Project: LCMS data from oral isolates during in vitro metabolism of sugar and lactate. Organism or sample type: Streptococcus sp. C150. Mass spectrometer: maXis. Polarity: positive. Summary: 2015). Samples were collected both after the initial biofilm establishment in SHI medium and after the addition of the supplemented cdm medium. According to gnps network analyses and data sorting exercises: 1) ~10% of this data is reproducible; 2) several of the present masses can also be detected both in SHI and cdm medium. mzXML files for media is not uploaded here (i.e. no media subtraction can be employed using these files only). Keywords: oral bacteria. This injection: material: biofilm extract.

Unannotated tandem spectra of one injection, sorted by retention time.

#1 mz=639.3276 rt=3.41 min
318.1257:293 412.2315:200 415.1853:408 496.7511:460 497.2693:227 555.2839:317 585.2493:326 586.2479:249 612.3024:174 639.3284:999

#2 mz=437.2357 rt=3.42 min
255.0795:124 255.1430:117 274.1775:127 283.1082:115 366.1508:124 377.8279:125 378.1597:149 427.8574:129 433.8680:117 437.2320:999

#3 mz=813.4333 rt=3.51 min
183.1487:288 211.1411:365 217.1192:220 270.1063:217 310.2200:175 312.1866:285 318.1615:384 383.1882:185 597.3093:176 813.4338:999

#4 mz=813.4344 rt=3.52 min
183.1498:256 211.1440:321 215.1404:168 217.1181:276 218.1210:209 294.1758:203 312.1905:539 313.1918:171 318.1671:208 813.4321:999

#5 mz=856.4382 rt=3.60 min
186.1242:206 284.1213:964 369.2126:291 397.2047:476 409.1305:213 496.2633:216 643.3204:188 644.0140:352 645.0059:237 856.4366:999

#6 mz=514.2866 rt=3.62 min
159.0764:196 183.1473:57 187.0694:101 229.1541:999 230.1573:274 231.1593:59 241.1181:56 286.1399:73 328.2261:74 514.2876:72

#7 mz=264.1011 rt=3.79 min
129.0493:121 149.0299:164 184.0685:127 193.0535:134 210.9453:127 215.0388:120 219.0221:118 245.1257:305 246.0074:144 264.0981:999

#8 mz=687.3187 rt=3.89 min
131.0807:152 150.0136:163 260.1244:999 344.9176:148 577.2644:163 578.2583:186 598.2716:171 622.0276:152 668.9992:150 687.3113:211

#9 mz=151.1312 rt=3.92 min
106.0640:132 110.9716:72 118.0652:67 122.0986:76 134.0066:75 134.0944:529 135.1040:999 136.1076:101 137.1046:69 151.1294:135

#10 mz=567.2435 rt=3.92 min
127.0845:842 219.9923:903 331.1095:842 353.0036:770 425.7607:734 457.2739:782 497.7844:987 498.1086:987 541.9535:819 565.2908:999

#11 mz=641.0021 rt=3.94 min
171.0784:450 255.9862:310 267.9358:305 326.1560:375 451.1111:314 475.7393:319 527.6815:324 532.6993:310 633.2811:324 641.0030:999

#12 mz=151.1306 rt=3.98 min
91.0643:102 93.0789:92 110.9729:113 118.0598:86 120.0793:236 122.0985:86 134.0948:354 135.1034:999 136.1039:236 151.1315:464

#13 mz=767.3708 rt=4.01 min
244.1282:897 245.1289:249 380.1945:166 472.2086:229 565.0492:190 622.0496:241 658.3237:195 659.3187:202 696.7694:168 767.3651:999

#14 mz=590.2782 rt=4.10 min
235.0700:101 236.1352:98 237.1167:168 237.1424:113 378.1244:289 379.1318:113 431.1950:93 477.1929:240 478.1992:155 590.2767:999

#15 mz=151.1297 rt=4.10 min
106.9860:71 115.0517:82 120.0780:73 128.9852:84 129.0199:92 132.0010:70 134.0974:302 135.1037:999 136.1060:212 151.1293:252

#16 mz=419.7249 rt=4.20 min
140.1436:119 155.0821:204 213.0865:187 217.1357:226 230.1122:999 240.1674:129 252.1343:167 337.2177:142 352.9398:121 365.2232:191

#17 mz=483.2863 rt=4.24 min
183.1465:260 211.1452:245 215.1393:999 289.1226:200 316.1852:260 317.1861:180 355.6970:185 415.7393:215 420.6591:212 481.6566:228

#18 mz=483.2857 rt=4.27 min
169.1290:290 215.1377:999 216.1367:213 306.1935:167 308.1998:169 316.1855:224 391.2379:171 474.2779:199 474.7776:251 483.2860:328

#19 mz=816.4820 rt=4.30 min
196.1211:189 299.1687:430 300.1678:229 338.1769:217 355.2016:249 366.1642:222 398.2353:339 614.1703:201 667.3693:210 816.4755:999

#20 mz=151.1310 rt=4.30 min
92.0468:65 104.0464:58 110.0167:66 119.0360:55 120.0787:80 133.0911:63 134.0961:210 135.1032:999 136.1074:130 151.1299:303

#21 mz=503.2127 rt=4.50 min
130.0641:196 148.0571:166 183.0891:199 184.0753:642 188.0702:225 199.1090:228 229.0967:999 230.0992:212 231.1141:113 503.2093:380

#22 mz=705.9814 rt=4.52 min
488.1908:139 536.9655:148 540.5825:150 592.6074:135 602.0084:166 609.1646:148 622.0284:144 626.7817:153 644.0095:999 645.0142:157

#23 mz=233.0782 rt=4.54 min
100.9925:126 101.9378:118 130.9986:139 144.9574:126 194.9050:126 209.1515:184 211.9494:159 212.0016:133 219.0426:137 233.0752:999

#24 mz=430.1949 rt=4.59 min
229.1521:204 277.0817:133 291.0920:128 303.1703:103 323.1258:104 355.9034:115 366.1014:117 380.6613:162 428.2282:335 430.1980:999

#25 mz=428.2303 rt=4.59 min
232.1308:238 251.7402:241 313.6622:252 330.0599:256 343.1234:245 355.0067:234 370.4553:234 379.6901:300 417.2211:483 428.2318:999

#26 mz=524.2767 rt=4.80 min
171.1482:225 199.1424:294 245.1145:134 425.2067:999 425.7114:525 426.2113:277 426.2534:80 426.7175:82 513.4238:76 524.2745:103

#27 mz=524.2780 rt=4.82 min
171.1478:248 199.1407:174 341.2349:69 425.2089:999 425.7068:519 425.7687:65 426.2134:220 474.7419:66 508.2445:117 524.2706:290

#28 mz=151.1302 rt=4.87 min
103.0520:68 110.0085:68 110.0586:69 120.0814:187 132.0019:79 134.0958:451 135.1041:999 136.1074:106 146.9990:78 151.1299:289

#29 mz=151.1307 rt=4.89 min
112.9714:64 120.0805:159 132.0023:172 133.0063:66 134.0961:444 135.1038:999 136.1092:242 137.1100:59 148.1086:65 151.1299:238

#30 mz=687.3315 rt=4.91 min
229.1543:999 310.1509:189 326.1706:213 440.2490:699 534.2159:185 535.2245:225 619.2699:338 622.0535:208 647.3109:204 687.3328:678

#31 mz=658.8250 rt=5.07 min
185.1642:358 213.1601:404 214.1620:482 236.1436:260 476.2952:260 622.0361:254 654.8541:297 655.3602:673 655.8575:999 656.8645:442

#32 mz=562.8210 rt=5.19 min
171.1495:635 199.1087:274 199.1446:425 227.1017:410 245.1240:298 342.1792:356 344.1794:999 463.7516:419 464.2503:263 562.8171:251

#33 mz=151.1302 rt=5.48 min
107.0662:63 110.9750:62 120.0811:207 123.0151:52 131.0011:53 132.0039:106 134.0965:221 135.1035:999 136.1070:52 151.1300:234

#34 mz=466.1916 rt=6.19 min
197.1147:93 213.1422:94 225.1046:113 272.1140:122 284.1160:103 304.1148:165 330.1445:96 333.1411:99 406.1719:148 466.1948:999

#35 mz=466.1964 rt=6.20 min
253.0938:94 332.1371:98 378.1390:82 389.1487:110 390.1362:80 391.1499:127 406.1723:94 407.1783:108 464.1767:96 466.1967:999

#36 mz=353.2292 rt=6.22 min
121.0650:155 173.0154:116 193.0564:132 213.0666:139 225.0122:121 279.9782:126 304.7493:114 310.9438:114 335.2800:116 353.2274:999

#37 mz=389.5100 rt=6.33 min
110.9771:503 154.0478:512 329.9627:536 332.1100:503 344.0757:576 349.0047:863 356.0203:503 358.3334:536 360.0088:999 383.1030:671

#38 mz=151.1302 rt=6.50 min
110.0607:29 117.0651:35 118.0641:52 120.0798:159 122.0942:27 134.0958:315 134.9390:25 135.1039:999 136.1058:109 151.1307:150

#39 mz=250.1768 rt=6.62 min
152.9506:128 156.0601:160 168.9714:112 174.1010:171 192.9376:143 195.1026:166 208.1454:149 222.1141:121 243.0760:160 250.1761:999

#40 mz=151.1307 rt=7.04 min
93.0732:33 107.0722:63 119.0721:39 120.0806:117 134.0961:472 135.1028:999 136.1065:118 136.9159:33 148.1144:51 151.1316:177

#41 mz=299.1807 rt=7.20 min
141.0428:87 167.1421:59 169.1033:71 214.9166:67 239.1821:65 257.2469:104 263.1040:58 267.1078:101 281.1784:72 299.1814:999

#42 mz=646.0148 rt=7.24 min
279.8118:36 285.0931:37 361.1266:39 409.1587:32 535.1047:30 543.8921:30 557.0078:34 643.2534:31 644.0102:999 646.0238:102

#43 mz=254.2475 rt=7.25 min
100.0718:123 101.0777:123 101.9488:165 130.1528:133 133.0798:183 165.9017:121 171.0447:199 234.9260:133 239.0682:126 254.2476:999

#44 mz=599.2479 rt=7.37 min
158.9649:130 227.1152:387 253.0979:161 269.1306:222 271.1070:215 287.1367:999 288.1432:182 444.3904:128 482.3825:116 540.9396:128

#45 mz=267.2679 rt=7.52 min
111.1198:484 128.1405:547 157.1673:999 178.9823:476 195.9124:571 207.1359:516 213.2322:706 222.9602:650 236.9651:507 265.0673:484

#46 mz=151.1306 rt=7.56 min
93.0714:31 107.0694:31 108.0862:38 120.0807:149 121.0859:64 134.0957:504 135.1033:999 136.1069:98 137.1163:32 151.1299:263

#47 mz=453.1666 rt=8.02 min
195.0943:96 230.9985:114 298.1258:81 298.1533:124 341.2360:75 378.2107:83 392.9586:77 405.1476:75 432.0134:77 453.1652:999

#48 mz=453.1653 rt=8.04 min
177.0096:98 196.1075:90 298.0434:92 329.0273:99 349.0702:102 349.9892:120 390.0291:90 391.0634:93 413.4822:95 453.1661:999

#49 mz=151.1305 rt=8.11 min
98.9640:28 104.0466:35 106.0628:30 120.0807:167 134.0973:422 134.9391:28 135.1038:999 136.1070:141 137.1094:31 151.1313:358

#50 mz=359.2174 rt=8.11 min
116.0060:95 211.0873:111 238.8653:92 300.8674:92 303.1535:99 307.1166:90 311.1020:90 318.1302:118 357.2000:162 359.2164:999

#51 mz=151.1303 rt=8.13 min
93.0695:55 110.9604:34 120.0800:173 132.0808:75 133.0891:34 134.0961:436 135.1037:999 136.1069:207 139.0598:37 151.1310:283

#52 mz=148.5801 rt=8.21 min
106.0004:41 107.0748:54 120.0795:115 122.0961:49 124.0131:51 132.0030:84 132.0854:41 134.0970:438 135.1041:999 136.1068:60

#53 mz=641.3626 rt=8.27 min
199.0279:179 249.9660:195 254.1399:207 274.1318:223 465.3279:324 480.4221:189 521.1830:210 576.6235:192 594.0289:189 641.3646:999

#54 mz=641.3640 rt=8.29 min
199.0183:174 218.0311:198 222.0875:210 249.9220:168 278.1035:216 311.0985:186 465.3312:384 577.8572:183 635.9341:189 641.3640:999

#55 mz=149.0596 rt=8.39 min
105.0334:70 111.0171:31 120.0803:181 122.0939:67 128.0161:53 132.0008:34 134.0962:415 135.1039:999 136.1078:57 149.0593:197

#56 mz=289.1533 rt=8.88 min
104.1079:145 130.9169:139 133.1052:125 171.0760:135 176.8957:123 203.1737:129 204.1166:127 221.8710:129 233.0912:225 289.1497:999

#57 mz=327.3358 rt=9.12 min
106.0851:262 111.0800:249 234.9628:262 268.2979:244 273.0126:266 282.2726:999 283.2772:310 286.3178:410 312.3275:624 327.3320:462

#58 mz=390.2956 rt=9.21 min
192.9570:278 220.9707:370 259.9855:333 272.9403:273 284.9052:291 313.2188:273 339.9977:319 348.0075:328 360.0016:486 390.2993:999

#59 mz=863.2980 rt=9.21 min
195.1388:88 226.9511:73 242.2820:904 243.2892:193 341.2245:92 531.7266:73 540.0121:87 613.8855:79 622.0302:999 623.0294:192

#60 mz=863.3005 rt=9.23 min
242.2832:276 243.2850:65 426.1350:57 433.8314:57 577.3071:48 622.0267:999 623.0285:222 705.2805:59 818.9634:48 834.6086:54

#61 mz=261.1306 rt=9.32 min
134.9415:329 151.0320:359 198.9774:482 207.0954:999 208.1042:370 209.1430:300 216.1047:394 246.0016:452 259.2844:670 261.1299:835

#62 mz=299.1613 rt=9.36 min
127.1484:92 147.9563:97 159.1357:113 257.2426:92 257.2777:126 259.2743:123 275.2525:92 284.9791:127 297.2880:97 299.1574:999

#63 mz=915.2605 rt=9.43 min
107.9642:35 289.1836:33 294.2395:999 295.2426:217 643.9088:29 644.0094:236 644.7575:26 645.0082:51 740.1401:27 842.7584:30

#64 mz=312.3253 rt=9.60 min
112.9864:108 177.9482:95 196.9529:136 201.8908:120 230.0196:97 242.0069:102 253.0877:120 263.7471:97 310.3163:102 312.3246:999

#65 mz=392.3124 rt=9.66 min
120.9797:196 149.0209:268 280.9950:205 328.9911:205 333.0210:199 340.0013:223 348.9995:202 350.0077:244 374.7546:238 392.3127:999

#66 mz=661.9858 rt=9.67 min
350.1641:90 365.1359:999 366.1390:347 368.1993:100 456.1897:118 484.1090:103 572.9684:92 608.7825:93 645.7328:128 659.9797:200

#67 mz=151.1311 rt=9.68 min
107.0747:30 120.0809:113 121.0852:23 132.0808:21 134.0959:322 135.1040:999 136.1066:142 151.1309:149

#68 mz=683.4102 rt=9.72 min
315.2264:191 365.1366:999 366.1405:569 367.1360:197 449.9161:200 616.7486:200 622.0200:264 622.4356:231 639.8848:200 683.4039:732

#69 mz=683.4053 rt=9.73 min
172.1215:157 341.2086:999 342.2163:170 365.1344:750 366.1414:175 367.1500:177 409.8964:193 480.1517:159 680.9102:159 683.4059:545

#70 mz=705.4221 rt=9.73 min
109.1025:44 252.0881:46 365.1349:999 366.1395:210 550.3304:44 595.8444:48 644.0087:88 659.9761:44 703.4370:48 705.4185:170

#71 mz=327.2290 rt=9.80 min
166.9520:94 196.0072:92 219.1993:111 250.9519:86 268.8720:89 285.2795:105 291.9557:102 295.1404:92 325.2141:192 327.2280:999

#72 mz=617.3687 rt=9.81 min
309.9553:381 327.2212:606 477.9891:520 540.0007:999 540.0300:653 543.1780:427 557.1385:358 557.1745:491 558.0204:387 617.3691:722

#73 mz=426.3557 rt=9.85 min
130.9830:77 268.3012:78 295.1986:109 298.9375:78 320.2103:87 338.2146:81 338.7953:78 367.2814:97 388.3017:89 426.3567:999

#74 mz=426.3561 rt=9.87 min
124.9698:52 132.0374:41 144.0984:61 167.1423:42 343.2420:47 367.2757:58 378.4198:41 383.9178:44 401.1716:44 426.3565:999

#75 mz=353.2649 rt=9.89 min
129.0743:118 157.1011:122 198.9521:135 247.1734:124 271.9383:109 313.2160:118 331.3162:118 351.2337:156 351.3444:222 353.2639:999

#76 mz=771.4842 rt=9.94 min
359.2158:133 413.0858:124 484.8731:170 542.9647:137 588.5122:124 652.7767:137 716.9561:135 736.9598:129 757.1785:124 771.4838:999

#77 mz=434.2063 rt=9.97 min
330.1726:173 344.1397:188 345.1467:177 358.1549:254 359.1591:254 360.1714:179 386.1513:296 404.1584:999 405.1616:348 434.2068:707

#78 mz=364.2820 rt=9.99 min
107.9663:127 220.9648:135 262.0013:143 283.9117:121 293.0039:127 315.9084:139 322.9761:119 325.0647:143 343.0456:127 364.2812:999

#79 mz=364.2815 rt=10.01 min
202.9554:85 259.8635:92 271.9285:82 299.0784:85 300.9675:86 323.1919:85 325.2157:86 338.9930:98 349.2739:136 364.2803:999

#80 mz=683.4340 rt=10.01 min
226.9451:53 306.0051:53 341.2071:46 391.1933:45 419.0327:49 466.9387:49 515.4469:49 636.1298:61 644.0045:45 683.4344:999

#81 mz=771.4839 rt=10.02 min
327.2391:69 384.4210:71 430.1376:71 431.2197:103 433.2471:96 437.8116:85 478.0216:71 514.8958:80 522.4969:88 771.4841:999

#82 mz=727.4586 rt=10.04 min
271.1611:45 413.2637:46 421.0641:40 519.7347:46 628.7576:38 645.2426:42 645.6724:43 665.0834:49 686.3921:40 727.4603:999

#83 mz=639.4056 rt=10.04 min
174.1037:29 243.1196:27 327.2280:153 337.1063:59 338.1090:33 339.1799:26 553.2932:32 554.3013:36 593.3161:28 639.4060:999

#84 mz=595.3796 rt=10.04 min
170.0909:41 177.1049:52 199.0953:43 243.1351:49 327.2271:123 328.2279:54 419.4688:57 509.2667:55 542.2599:49 595.3817:999

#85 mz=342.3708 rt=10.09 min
172.0224:111 178.9931:113 233.0115:137 241.9326:126 254.9370:128 264.2775:152 288.1156:122 310.3073:118 324.8819:128 342.3714:999

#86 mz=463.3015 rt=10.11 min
164.9778:90 165.9583:82 199.0981:86 215.0936:132 320.9336:95 377.1794:85 406.1699:85 420.3212:81 460.2882:82 463.3029:999

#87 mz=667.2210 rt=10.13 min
156.1376:143 157.1407:25 345.1064:999 346.1082:223 347.1035:140

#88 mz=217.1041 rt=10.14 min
119.0481:107 121.1067:132 129.9827:111 146.9968:109 161.0924:180 186.9176:118 192.9985:126 205.9362:164 208.0594:126 217.1024:999

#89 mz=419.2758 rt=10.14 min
150.1260:89 153.0319:75 184.9664:93 322.9154:86 335.1747:83 350.8871:83 354.9024:93 378.0987:75 417.3479:86 419.2756:999

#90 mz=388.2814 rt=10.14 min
157.1429:65 188.9830:66 209.9583:65 345.1049:999 346.1071:356 346.2648:70 347.1050:298 385.3816:63 386.2858:63 388.2828:148

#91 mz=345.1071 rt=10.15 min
156.1377:201 157.1438:15 237.0603:10 252.8789:11 286.3112:11 323.2267:10 333.9626:11 343.2220:14 343.3739:14 345.1060:999

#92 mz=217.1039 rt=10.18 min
129.9600:92 136.9790:110 147.0789:49 197.9065:94 217.1048:999

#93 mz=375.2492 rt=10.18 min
156.1348:81 208.8956:90 221.9274:87 310.9351:84 313.2048:84 315.1556:91 366.3117:91 371.2111:81 373.1885:84 375.2504:999

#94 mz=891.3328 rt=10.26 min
270.3143:496 271.3190:195 361.2820:128 413.8708:52 437.2289:53 593.3549:53 622.0281:999 623.0281:109 623.4491:52 845.9504:80

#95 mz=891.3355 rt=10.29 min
135.0085:78 270.3130:999 271.3192:210 463.5604:80 477.9042:89 502.1728:74 622.0281:927 623.0306:157 689.1531:93 778.3091:75

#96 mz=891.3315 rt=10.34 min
267.0769:91 270.3128:936 334.9452:111 365.1318:91 400.9127:97 622.0272:999 623.0338:262 649.8615:98 816.5904:123 874.7225:97

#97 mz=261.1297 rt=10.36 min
134.9392:127 196.9697:92 203.1341:86 211.9586:103 215.9818:100 217.1064:90 237.1031:103 250.0668:113 259.2786:197 261.1282:999

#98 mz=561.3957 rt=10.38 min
297.9197:137 330.8528:163 348.8173:134 369.8357:165 384.9167:151 408.9823:127 464.9368:122 490.8337:127 517.9214:127 561.3925:999

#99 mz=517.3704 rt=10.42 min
143.0114:136 177.1128:110 241.9263:134 270.2475:114 270.9841:114 334.8650:160 402.9354:114 426.3280:165 485.4911:150 517.3716:999

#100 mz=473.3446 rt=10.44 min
215.9788:90 293.9858:96 306.0137:94 323.8708:85 342.0447:87 358.9366:94 382.2389:113 391.9139:91 403.3309:84 473.3423:999

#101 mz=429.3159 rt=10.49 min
180.9553:123 258.9307:119 264.2902:121 268.9600:117 311.2916:153 358.2318:119 360.8923:121 407.2073:138 427.2489:123 429.3188:999

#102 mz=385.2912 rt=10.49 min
252.9071:126 295.9751:146 327.2318:126 352.0249:128 352.3125:160 355.2172:126 360.2423:218 362.2509:140 373.1690:162 385.2929:999

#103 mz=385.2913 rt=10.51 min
136.9276:93 287.8891:112 314.3468:109 327.2270:208 328.2334:144 344.2234:94 350.9578:96 383.2434:97 383.3544:110 385.2921:999

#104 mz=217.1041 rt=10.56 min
100.9737:104 100.9917:106 134.0989:95 149.0257:104 150.9439:133 168.9843:115 185.0535:133 193.0012:95 199.0632:104 217.1043:999

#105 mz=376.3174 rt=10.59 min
172.0745:124 258.9212:124 276.9564:130 312.9230:134 324.0822:130 334.9014:134 335.2329:128 350.9243:115 370.7357:130 376.3178:999

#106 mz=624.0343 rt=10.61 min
351.9593:30 393.9675:59 413.9750:38 455.9869:38 475.9911:37 477.9892:61 540.0069:107 558.0133:37 622.0297:999 624.0309:33

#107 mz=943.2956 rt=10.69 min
237.9312:123 322.2700:999 323.2783:195 324.2910:142 343.2237:148 448.6550:158 515.1353:123 547.2349:125 629.8161:137 644.0173:152

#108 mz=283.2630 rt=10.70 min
72.9336:379 95.0886:296 109.1004:307 116.9963:301 156.0876:329 191.1808:391 213.9422:290 238.2937:340 260.1139:307 283.2661:999

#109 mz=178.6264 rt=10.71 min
98.1244:433 100.0097:982 109.0983:999 118.0167:832 122.0306:966 135.9442:683 149.0137:749 160.9561:832 170.1221:916

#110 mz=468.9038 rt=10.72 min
282.2794:93 308.2270:108 319.2628:277 319.7653:122 326.2322:124 328.2701:97 338.2365:195 344.2440:128 356.2461:258 468.9028:999

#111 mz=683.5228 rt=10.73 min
326.2398:351 338.2350:999 339.2401:270 356.2474:844 357.2431:191 384.2425:583 385.2417:280 386.2430:323 637.5201:261 683.5221:805

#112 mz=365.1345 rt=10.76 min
202.0237:143 216.0929:126 271.9055:122 309.2058:124 319.2654:135 322.2715:999 327.2337:212 328.2660:122 363.3048:152 365.1361:360

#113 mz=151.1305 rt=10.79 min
120.0803:64 122.0954:29 134.0968:284 135.1043:999 136.1072:116 148.1106:23 151.1308:165

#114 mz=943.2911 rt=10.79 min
128.9434:31 322.2695:999 323.2729:259 325.2203:47 327.2307:65 413.2680:42 644.0125:227 645.0235:55 764.9478:29 835.8630:33

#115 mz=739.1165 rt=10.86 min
116.0519:278 172.1156:999 173.1230:179 376.3400:122 401.0217:354 402.0306:161 403.0178:300 419.0320:174 644.0221:128 739.1114:816

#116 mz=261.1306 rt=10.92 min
138.9659:66 172.1136:109 184.9312:110 193.1368:87 196.8942:68 222.1794:80 238.9792:78 255.9738:122 259.2800:61 261.1283:999

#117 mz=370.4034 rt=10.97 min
172.9502:149 202.2172:134 225.1230:125 228.9945:128 231.2449:128 247.9314:132 282.9904:136 316.9423:128 338.9967:266 370.4046:999

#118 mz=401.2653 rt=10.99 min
191.9604:116 311.2848:130 359.9955:118 360.9115:134 368.0030:122 377.0065:120 379.0010:125 381.0495:118 399.3074:331 401.2643:999
